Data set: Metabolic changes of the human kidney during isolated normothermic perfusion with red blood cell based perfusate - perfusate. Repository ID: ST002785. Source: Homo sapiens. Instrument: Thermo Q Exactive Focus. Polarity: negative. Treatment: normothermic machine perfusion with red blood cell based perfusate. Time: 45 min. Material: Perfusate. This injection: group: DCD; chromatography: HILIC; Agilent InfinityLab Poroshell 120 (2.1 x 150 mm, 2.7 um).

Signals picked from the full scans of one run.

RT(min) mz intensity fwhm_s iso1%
12.24 276.886 3.7e4 8 -
12.25 250.868 1.4e5 13 -
12.25 312.868 1.1e5 12 -
12.25 233.880 4.0e4 4 -
12.25 678.706 3.9e4 10 -
12.25 76.979 5.9e4 4 -
12.25 181.071 5.0e4 6 -
12.25 171.006 4.4e4 4 -
12.25 154.965 3.8e4 6 -
12.26 160.968 7.3e4 4 -
12.26 79.957 4.1e4 10 -
12.26 125.900 5.6e4 4 -
12.26 228.004 3.5e4 5 -
12.27 114.980 2.9e5 16 -
12.27 111.947 4.9e4 17 -
12.27 95.986 4.1e4 15 -
12.27 234.378 3.7e4 3 -
12.27 156.895 6.6e4 4 -
12.27 224.095 5.9e4 17 -
12.27 264.960 5.8e4 11 -
12.27 241.217 4.7e4 14 -
12.27 690.775 3.9e4 8 -
12.28 290.889 2.3e5 15 -
12.28 212.957 1.6e5 11 -
12.28 346.855 1.4e5 10 -
12.28 344.319 7.8e4 7 41
12.28 482.032 6.1e4 3 -
12.28 501.000 6.0e4 2 -
12.28 173.282 5.3e4 7 -
12.28 597.974 5.2e4 4 -
12.28 160.968 5.1e4 4 -
12.28 290.934 4.1e4 10 -
12.28 430.298 3.9e4 3 -
12.28 212.829 3.8e4 5 -
12.28 116.978 3.6e4 10 -
12.28 255.970 3.5e4 6 -
12.28 187.107 8.5e4 8 -
12.29 192.957 2.8e5 15 -
12.29 139.975 1.4e5 15 -
12.29 527.887 4.8e4 3 -
12.29 96.976 4.2e4 15 -
12.29 348.000 4.0e4 11 -
12.29 399.837 3.8e4 2 -
12.29 406.876 3.7e4 6 -
12.30 116.959 8.9e4 12 -
12.30 122.033 4.3e4 13 -
12.30 161.108 4.0e4 9 -
12.30 248.889 3.4e4 7 -
12.30 236.861 3.3e4 4 -
12.30 762.781 4.5e4 4 -
12.31 624.777 7.6e4 6 -
12.31 125.900 4.7e4 6 -
12.31 111.020 4.5e4 8 -
12.31 219.175 3.9e4 4 -
12.31 186.077 5.7e4 4 -
12.32 310.934 4.2e4 3 -
12.32 662.731 4.2e4 6 -
12.32 248.973 4.0e4 5 -
12.32 111.008 9.7e4 12 -
12.33 182.093 6.9e4 4 -
12.33 646.758 6.4e4 4 -
12.33 98.967 5.8e4 20 -
12.33 140.986 5.7e4 21 -
12.33 207.014 5.4e4 3 -
12.33 221.104 4.5e4 2 -
12.33 586.822 2.2e5 6 -
12.33 149.009 1.2e5 3 -
12.33 123.021 9.9e4 34 -
12.33 132.868 8.4e4 14 -
12.33 394.872 6.4e4 4 -
12.33 144.111 5.3e4 8 -
12.33 450.812 5.1e4 7 -
12.33 311.168 3.2e4 2 -
12.34 332.871 1.9e5 6 -
12.34 205.035 1.8e5 4 -
12.34 412.856 9.4e4 8 -
12.34 149.072 8.1e4 5 -
12.34 209.030 6.2e4 4 -
12.34 140.012 5.6e4 3 -
12.34 521.980 5.1e4 5 -
12.34 334.850 4.9e4 4 -
12.34 546.789 4.6e4 6 -
12.34 220.887 4.6e4 6 -
12.34 315.253 4.2e4 7 -
12.34 392.892 2.6e5 6 -
12.34 234.894 2.3e5 7 -
12.34 330.882 1.2e5 5 -
12.34 280.899 1.2e5 7 -
12.34 190.035 1.0e5 4 -
12.34 158.046 7.6e4 5 -
12.34 287.397 7.0e4 4 -
12.34 205.071 4.9e4 2 -
12.34 290.860 4.1e4 6 -
12.34 270.061 4.0e4 2 -
12.34 159.893 3.2e4 3 -
12.35 315.041 2.5e5 3 -
12.35 133.014 2.2e5 6 -
12.36 295.918 1.8e5 7 -
12.36 177.040 1.6e5 6 -
12.36 336.970 1.4e5 6 -
